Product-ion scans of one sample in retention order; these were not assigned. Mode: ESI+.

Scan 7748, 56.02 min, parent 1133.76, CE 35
1101.52;100
1102.55;49

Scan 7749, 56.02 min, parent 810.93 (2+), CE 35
666.12;27
680.12;86
680.94;20
722.67;24
736.38;95
737.17;100
788.26;23
1164.60;31
1165.58;20
1222.60;13

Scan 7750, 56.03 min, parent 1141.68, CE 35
1010.58;5
1053.65;3
1081.61;100
1082.67;63
1083.64;25
1084.66;7
1121.69;40
1122.72;24
1123.72;9
1124.77;3

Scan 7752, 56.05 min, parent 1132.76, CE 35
665.42;3
1043.54;4
1083.59;3
1101.41;100
1102.24;3

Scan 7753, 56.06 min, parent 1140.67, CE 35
1010.55;5
1053.61;4
1081.61;100
1082.65;51
1083.65;24
1084.81;6
1111.55;3
1121.69;43
1122.70;22
1123.72;7

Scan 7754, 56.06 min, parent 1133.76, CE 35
665.43;2
1044.53;3
1101.46;100
1102.49;47

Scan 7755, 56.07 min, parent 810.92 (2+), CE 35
666.12;18
680.06;61
722.59;17
736.59;100
737.56;22
788.24;15
1164.53;15
1165.62;13
1221.63;10
1222.61;7

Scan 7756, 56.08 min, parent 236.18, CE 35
86.04;100
87.02;6

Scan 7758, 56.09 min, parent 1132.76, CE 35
665.50;2
1043.55;5
1083.68;2
1101.46;100
1102.58;3

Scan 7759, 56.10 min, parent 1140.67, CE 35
1010.73;3
1053.57;4
1081.64;100
1082.68;52
1083.70;22
1084.72;6
1111.71;3
1121.67;38
1122.68;24
1123.66;6

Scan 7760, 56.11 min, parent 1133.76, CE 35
1043.39;3
1101.42;100
1102.56;45

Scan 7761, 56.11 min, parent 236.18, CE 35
86.08;100
87.11;5

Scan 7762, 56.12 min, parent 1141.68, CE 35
1010.57;6
1053.73;3
1081.64;100
1082.65;70
1083.71;25
1084.74;8
1121.74;36
1122.71;24
1123.67;13
1124.73;3

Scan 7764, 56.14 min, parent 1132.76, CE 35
665.38;3
1043.14;2
1101.48;100

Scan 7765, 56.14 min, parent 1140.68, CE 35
1010.68;4
1011.76;3
1081.65;100
1082.68;63
1083.66;24
1084.65;4
1111.62;4
1121.64;40
1122.69;21
1123.68;10

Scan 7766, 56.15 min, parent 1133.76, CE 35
665.40;2
1043.48;3
1101.46;100
1102.44;45

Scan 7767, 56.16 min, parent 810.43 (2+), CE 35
665.80;7
666.41;9
680.09;55
722.63;21
736.66;100
737.50;9
788.14;13
1065.55;9
1164.53;17
1165.57;8

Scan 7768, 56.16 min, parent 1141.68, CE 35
1010.52;4
1053.68;3
1081.64;100
1082.64;57
1083.65;21
1084.68;7
1111.67;4
1121.67;36
1122.70;27
1123.67;9

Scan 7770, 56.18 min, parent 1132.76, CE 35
665.34;3
892.42;2
1043.47;5
1101.44;100
1102.57;2

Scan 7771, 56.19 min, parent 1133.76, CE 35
1043.50;4
1101.51;100
1102.47;48

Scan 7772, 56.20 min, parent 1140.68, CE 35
1010.61;4
1054.53;2
1081.66;100
1082.66;53
1083.69;19
1084.79;4
1111.70;3
1121.67;41
1122.64;23
1123.65;11

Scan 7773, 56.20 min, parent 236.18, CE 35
86.05;100
87.13;7

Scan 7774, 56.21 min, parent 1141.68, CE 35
1010.61;5
1053.55;5
1081.68;100
1082.65;64
1083.67;29
1084.67;10
1111.61;3
1121.70;41
1122.70;27
1123.69;10

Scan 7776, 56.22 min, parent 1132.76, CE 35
665.40;2
1043.27;3
1101.47;100
1102.59;2

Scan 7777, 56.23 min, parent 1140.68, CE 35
1010.61;4
1053.67;3
1081.64;100
1082.70;48
1083.69;21
1084.68;6
1111.67;3
1121.68;36
1122.69;22
1123.60;7

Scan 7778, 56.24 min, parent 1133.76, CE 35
1101.54;100
1102.49;48

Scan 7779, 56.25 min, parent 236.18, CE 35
86.03;100
87.14;5

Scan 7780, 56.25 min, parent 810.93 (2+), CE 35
666.13;19
680.09;53
681.15;12
722.68;14
736.62;100
737.76;21
788.24;19
1164.55;18
1165.58;7
1221.62;7

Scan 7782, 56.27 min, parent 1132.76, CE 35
665.41;3
1043.63;3
1101.47;100
1102.38;2

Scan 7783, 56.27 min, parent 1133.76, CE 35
1043.52;4
1044.51;3
1101.51;100
1102.55;50

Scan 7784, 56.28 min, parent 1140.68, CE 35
1010.60;3
1053.69;2
1054.75;2
1081.63;100
1082.67;54
1083.65;19
1084.69;5
1121.72;36
1122.67;22
1123.72;10

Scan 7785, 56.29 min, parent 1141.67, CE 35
1011.64;3
1081.68;100
1082.64;63
1083.61;22
1084.68;8
1111.75;3
1121.66;36
1122.72;26
1123.78;10
1124.83;4

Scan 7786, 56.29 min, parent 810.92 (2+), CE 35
666.17;21
680.08;100
681.10;23
722.34;16
736.39;83
737.07;93
788.64;18
1164.53;24
1165.59;17
1221.69;18

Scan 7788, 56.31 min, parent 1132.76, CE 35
665.39;3
1043.52;2
1083.61;3
1101.47;100
1102.68;2

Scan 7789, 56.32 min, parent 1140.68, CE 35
1010.55;4
1011.69;2
1053.59;4
1081.63;100
1082.68;58
1083.66;22
1084.71;6
1121.73;40
1122.72;23
1123.71;8

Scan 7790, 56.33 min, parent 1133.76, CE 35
1043.50;4
1101.45;100
1102.50;53

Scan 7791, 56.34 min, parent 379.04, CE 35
309.43;10
310.05;100
311.08;16
312.05;27

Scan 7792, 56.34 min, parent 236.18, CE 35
86.05;100
87.00;7

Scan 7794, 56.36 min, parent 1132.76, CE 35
665.31;3
1043.49;4
1083.63;2
1101.47;100
1102.61;3

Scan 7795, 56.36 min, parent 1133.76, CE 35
1043.49;3
1044.57;2
1101.48;100
1102.47;45

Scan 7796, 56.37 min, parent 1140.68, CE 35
1010.60;5
1011.63;3
1053.67;3
1081.63;100
1082.70;54
1083.70;21
1084.60;5
1121.67;34
1122.66;22
1123.70;8

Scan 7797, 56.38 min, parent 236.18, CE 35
86.09;100
87.13;5

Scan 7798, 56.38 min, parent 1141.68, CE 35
1011.62;3
1053.69;3
1081.67;100
1082.66;65
1083.67;30
1084.74;8
1111.71;3
1121.66;38
1122.62;23
1123.71;12

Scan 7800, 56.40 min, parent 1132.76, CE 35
665.38;3
1043.56;4
1101.43;100
1102.46;3

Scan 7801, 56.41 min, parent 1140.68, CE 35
1010.52;6
1053.62;4
1081.63;100
1082.69;55
1083.69;25
1084.76;7
1121.71;43
1122.70;27
1123.68;10
1124.58;4

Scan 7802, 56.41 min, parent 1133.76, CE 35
1043.51;3
1044.55;2
1101.47;100
1102.46;48

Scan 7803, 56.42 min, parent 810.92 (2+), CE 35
666.04;13
680.07;56
681.02;9
723.28;9
736.64;100
737.65;21
788.23;14
1065.60;10
1164.69;20
1165.66;10

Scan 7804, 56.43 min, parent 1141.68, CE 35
1010.57;5
1081.10;3
1081.70;100
1082.72;61
1083.67;25
1084.66;8
1121.65;37
1122.69;27
1123.65;9
1124.69;3

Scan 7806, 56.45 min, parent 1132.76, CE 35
665.41;3
1043.49;3
1101.49;100
1102.51;3

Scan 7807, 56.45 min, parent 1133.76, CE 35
1043.64;3
1101.46;100
1102.49;46

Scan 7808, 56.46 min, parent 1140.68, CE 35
1010.69;3
1054.71;3
1081.64;100
1082.69;55
1083.65;18
1084.70;7
1111.65;4
1121.66;35
1122.71;24
1123.63;11

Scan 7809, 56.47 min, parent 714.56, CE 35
516.48;5
534.40;16
552.13;2
573.48;17
574.55;7
696.37;100
697.44;5

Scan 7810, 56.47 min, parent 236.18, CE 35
86.03;100
87.11;7

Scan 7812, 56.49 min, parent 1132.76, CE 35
665.32;3
1043.45;4
1101.44;100
1102.50;3

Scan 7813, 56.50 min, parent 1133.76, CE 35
665.44;2
1043.30;2
1101.43;100
1102.52;48

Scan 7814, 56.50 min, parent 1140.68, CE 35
1010.63;6
1011.72;4
1053.76;3
1081.67;100
1082.65;63
1083.66;21
1084.68;6
1121.61;40
1122.65;28
1123.74;10

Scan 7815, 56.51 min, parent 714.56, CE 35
534.41;20
573.42;13
574.62;4
696.42;100
697.40;4

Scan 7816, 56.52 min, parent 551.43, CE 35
175.18;28
223.28;49
253.44;32
291.48;31
324.26;48
411.51;52
429.41;36
495.55;48
533.57;100
534.46;40

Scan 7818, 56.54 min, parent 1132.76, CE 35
892.20;2
1043.44;3
1083.72;2
1101.49;100
1102.49;3

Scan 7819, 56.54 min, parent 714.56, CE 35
516.58;4
534.40;15
552.08;2
573.41;10
574.58;3
696.41;100
697.43;5

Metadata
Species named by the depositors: Glycine max
Instrument: LTQ-FT (Thermo Fisher Scientific)
Run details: organism: Glycine max; tissue: green seed; cultivar: Kamogawashichiri
Project: Comparison of seed metabolites among soybean varieties
